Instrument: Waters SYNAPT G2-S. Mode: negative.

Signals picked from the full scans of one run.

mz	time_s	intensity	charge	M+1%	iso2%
333.202	1013	3.8e2	-	-	-
225.154	1013	3.7e2	-	-	-
380.262	1013	3.5e2	-	-	-
880.601	1013	3.3e2	-	-	-
294.178	1017	2.1e3	-	-	-
159.985	1017	1.1e3	-	-	-
299.257	1017	9.9e2	-	-	-
964.811	1017	6.8e2	-	-	-
351.213	1017	5.2e2	-	-	-
383.343	1017	3.6e2	-	-	-
421.213	1017	3.6e2	-	-	-
367.206	1017	3.5e2	-	-	-
271.229	1020	1.3e3	-	-	-
283.264	1020	9.5e2	-	-	-
307.154	1020	8.4e2	-	-	-
987.710	1020	8.2e2	-	-	-
990.824	1020	5.3e2	-	-	-
337.233	1020	4.9e2	-	-	-
269.139	1020	3.8e2	-	-	-
287.186	1020	3.8e2	-	-	-
287.222	1020	3.3e2	-	-	-
339.248	1020	3.2e2	-	-	-
920.639	1023	1.4e3	1	60	24
932.791	1023	7.7e2	-	-	-
267.198	1023	4.2e2	-	-	-
873.637	1023	4.2e2	-	-	-
239.070	1023	3.4e2	-	-	-
954.580	1023	3.2e2	-	-	-
976.811	1026	7.4e2	1	62	-
283.191	1026	6.6e2	-	-	-
966.782	1026	4.1e2	-	-	-
958.798	1026	3.7e2	-	-	-
1004.837	1029	5.7e2	-	-	-
473.289	1029	4.1e2	-	-	-
947.805	1029	3.7e2	-	-	-
517.167	1029	3.7e2	-	-	-
297.242	1033	8.7e2	-	-	-
407.175	1033	7.3e2	-	-	-
93.058	1033	4.6e2	-	-	-
243.200	1033	3.6e2	-	-	-
994.811	1033	3.6e2	-	-	-
441.284	1036	5.4e2	-	-	-
195.146	1036	5.0e2	-	-	-
1018.852	1036	3.9e2	-	-	-
581.494	1036	3.7e2	-	-	-
960.817	1039	8.4e2	1	71	-
227.170	1039	4.2e2	-	-	-
395.305	1039	3.4e2	-	-	-
1006.852	1042	9.1e2	-	-	-
405.255	1042	4.9e2	-	-	-
292.945	1042	4.1e2	-	-	-
171.075	1042	3.4e2	-	-	-
519.343	1042	3.3e2	-	-	-
152.987	1046	7.3e2	-	-	-
974.831	1046	5.8e2	-	-	-
292.948	1046	4.7e2	-	-	-
520.882	1046	4.4e2	-	-	-
230.992	1046	4.0e2	-	-	-
313.199	1046	3.4e2	-	-	-
609.522	1049	7.4e2	-	-	-
293.140	1049	3.6e2	-	-	-
988.846	1052	7.1e2	-	-	-
806.567	1052	5.9e2	-	-	-
788.920	1052	4.3e2	-	-	-
989.711	1052	4.3e2	-	-	-
940.569	1055	6.7e2	-	-	-
1034.880	1055	6.6e2	-	-	-
313.236	1055	5.6e2	-	-	-
344.130	1055	5.5e2	-	-	-
393.161	1058	6.7e2	-	-	-
194.055	1058	4.0e2	-	-	-
295.154	1058	3.4e2	-	-	-
1048.893	1061	5.1e2	-	-	-
1060.744	1061	4.7e2	-	-	-
367.277	1061	4.1e2	-	-	-
186.120	1061	4.0e2	-	-	-
441.238	1061	3.6e2	-	-	-
250.148	1064	5.4e2	-	-	-
121.040	1064	5.3e2	-	-	-
1103.784	1064	5.2e2	-	-	-
194.090	1064	5.1e2	-	-	-
695.501	1064	4.3e2	-	-	-
367.349	1064	4.2e2	-	-	-
491.336	1064	4.0e2	-	-	-
151.049	1064	4.0e2	-	-	-
1062.910	1068	6.5e2	-	-	-
202.037	1068	6.0e2	-	-	-
381.364	1068	3.7e2	-	-	-
1074.905	1068	3.6e2	-	-	-
425.349	1068	3.5e2	-	-	-
517.364	1068	3.4e2	-	-	-
242.086	1068	3.4e2	-	-	-
313.160	1071	3.7e2	-	-	-
297.019	1071	3.5e2	-	-	-
349.198	1075	4.5e2	-	-	-
1076.924	1075	4.1e2	-	-	-
666.017	1075	3.3e2	-	-	-
249.153	1078	7.4e2	-	-	-
311.182	1078	7.0e2	-	-	-
1059.740	1078	5.4e2	-	-	-
511.123	1078	4.2e2	-	-	-
295.225	1081	5.5e2	-	-	-
397.214	1084	5.7e2	-	-	-
239.132	1084	4.7e2	-	-	-
353.135	1084	4.2e2	-	-	-
807.565	1084	3.8e2	-	-	-
544.284	1084	3.8e2	-	-	-
222.163	1084	3.6e2	-	-	-
1061.741	1084	3.2e2	-	-	-
1101.782	1087	9.1e2	-	-	-
93.046	1087	5.8e2	-	-	-
253.220	1087	5.6e2	-	-	-
637.550	1087	4.6e2	-	-	-
950.603	1087	4.0e2	-	-	-
115.932	1090	5.1e3	-	-	-
219.107	1090	5.9e2	-	-	-
839.420	1090	5.5e2	-	-	-
276.962	1090	4.2e2	-	-	-
353.209	1090	4.1e2	-	-	-
411.309	1090	3.4e2	-	-	-
505.312	1093	5.4e2	-	-	-
267.146	1093	4.0e2	-	-	-
1102.785	1096	9.0e2	-	-	-
197.161	1096	4.3e2	-	-	-
171.056	1096	3.7e2	-	-	-
667.473	1096	3.5e2	-	-	-
248.169	1096	3.5e2	-	-	-
485.257	1096	3.3e2	-	-	-
266.007	1096	3.3e2	-	-	-
473.263	1100	7.6e2	-	-	-
207.000	1100	3.5e2	-	-	-
243.183	1100	3.4e2	-	-	-
501.291	1104	4.0e3	-	-	-
379.259	1104	1.2e3	-	-	-
104.965	1104	4.9e2	-	-	-
425.243	1104	3.6e2	-	-	-
333.129	1107	6.2e2	-	-	-
507.123	1107	5.6e2	-	-	-
369.292	1107	4.6e2	-	-	-
325.160	1107	4.2e2	-	-	-
241.146	1110	6.3e2	-	-	-
277.181	1110	5.0e2	-	-	-
508.123	1110	3.9e2	-	-	-
207.074	1110	3.8e2	-	-	-
266.152	1113	1.2e3	-	-	-
235.105	1113	1.0e3	-	-	-
207.144	1113	7.9e2	-	-	-
477.137	1113	4.4e2	-	-	-
142.990	1113	4.1e2	-	-	-
222.846	1113	3.5e2	-	-	-
321.207	1116	1.2e3	1	22	-
116.932	1116	7.9e2	-	-	-
195.073	1116	6.6e2	-	-	-
379.147	1116	5.4e2	-	-	-
340.934	1116	5.1e2	-	-	-
228.907	1116	4.9e2	-	-	-
335.184	1116	3.5e2	-	-	-
503.297	1116	3.3e2	-	-	-
506.124	1119	4.4e2	-	-	-
443.284	1119	4.2e2	-	-	-
249.035	1119	4.2e2	-	-	-
200.865	1122	4.6e2	-	-	-
101.945	1122	4.6e2	-	-	-
295.180	1122	4.5e2	-	-	-
377.264	1122	4.4e2	-	-	-
264.162	1125	1.1e3	-	-	-
307.192	1125	7.0e2	-	-	-
503.126	1125	4.8e2	-	-	-
517.170	1125	3.7e2	-	-	-
732.479	1125	3.4e2	-	-	-
315.251	1125	3.4e2	-	-	-
251.132	1125	3.3e2	-	-	-
509.123	1128	8.0e2	-	-	-
353.194	1133	8.2e2	-	-	-
311.220	1133	5.5e2	-	-	-
179.080	1133	5.5e2	-	-	-
415.056	1133	4.5e2	-	-	-
212.916	1133	4.3e2	-	-	-
441.186	1133	3.6e2	-	-	-
244.989	1133	3.6e2	-	-	-
242.180	1136	1.8e3	-	-	-
457.300	1136	4.4e2	-	-	-
297.168	1136	3.4e2	-	-	-
381.220	1139	5.0e2	1	41	-
431.172	1139	4.5e2	-	-	-
267.146	1139	3.7e2	-	-	-
505.123	1139	3.3e2	-	-	-
134.905	1142	1.3e3	-	-	-
170.953	1142	6.2e2	-	-	-
171.057	1142	3.6e2	-	-	-
466.289	1145	5.7e2	-	-	-
195.073	1145	5.5e2	-	-	-
640.585	1145	4.7e2	1	48	-
343.207	1145	4.3e2	-	-	-
298.885	1145	3.9e2	-	-	-
401.114	1145	3.7e2	-	-	-
160.902	1148	1.7e3	-	-	-
187.948	1148	9.8e2	1	21	-
230.904	1148	3.3e2	-	-	-
473.287	1148	3.3e2	-	-	-
180.998	1151	6.0e2	-	-	-
274.961	1151	3.5e2	-	-	-
162.902	1154	2.2e3	-	-	-
202.946	1154	1.8e3	-	-	-
159.903	1154	1.5e3	-	-	-
156.904	1154	1.4e3	-	-	-
231.936	1154	1.0e3	-	-	-
203.947	1154	1.0e3	-	-	-
200.946	1154	9.8e2	-	-	-
296.889	1154	5.4e2	-	-	-
367.898	1154	4.2e2	-	-	-
204.947	1157	3.2e3	-	-	-
201.947	1157	2.1e3	-	-	-
198.948	1157	1.9e3	-	-	-
306.916	1157	1.4e3	-	-	-
206.949	1157	1.2e3	-	-	-
158.902	1157	1.1e3	-	-	-
102.968	1157	1.1e3	-	-	-
161.902	1157	1.0e3	-	-	-
164.904	1157	9.8e2	-	-	-
442.877	1157	6.0e2	-	-	-
510.856	1157	5.7e2	-	-	-
308.914	1157	5.1e2	-	-	-
143.998	1157	3.7e2	-	-	-
248.963	1162	1.0e4	1	4	-
112.997	1162	9.5e3	1	3	-
316.944	1162	4.8e3	1	7	-
180.981	1162	4.0e3	-	-	-
384.925	1162	2.6e3	-	-	-
452.904	1162	2.2e3	-	-	-
238.935	1162	2.0e3	-	-	-
520.884	1162	1.6e3	-	-	-
588.864	1162	9.9e2	-	-	-
157.021	1162	9.3e2	-	-	-
374.897	1162	8.0e2	-	-	-
536.857	1162	6.6e2	-	-	-
292.985	1162	6.0e2	-	-	-
240.932	1162	6.0e2	-	-	-
332.917	1162	5.8e2	-	-	-
578.836	1162	4.9e2	-	-	-
604.834	1162	4.9e2	-	-	-
299.917	1162	3.6e2	-	-	-
656.842	1162	3.6e2	-	-	-
376.894	1162	3.6e2	-	-	-
360.966	1162	3.3e2	-	-	-
310.927	1165	9.5e2	-	-	-
378.908	1165	8.9e2	-	-	-
468.877	1165	6.8e2	-	-	-
400.897	1165	4.9e2	-	-	-
446.890	1165	3.8e2	-	-	-
264.935	1165	3.8e2	-	-	-
242.947	1168	1.8e3	-	-	-
226.970	1168	1.1e3	-	-	-
254.919	1168	3.6e2	-	-	-
115.000	1171	8.7e2	-	-	-
173.039	1171	8.1e2	-	-	-
130.994	1171	5.1e2	-	-	-
186.937	1171	4.8e2	-	-	-
1063.558	1177	9.8e2	1	74	-
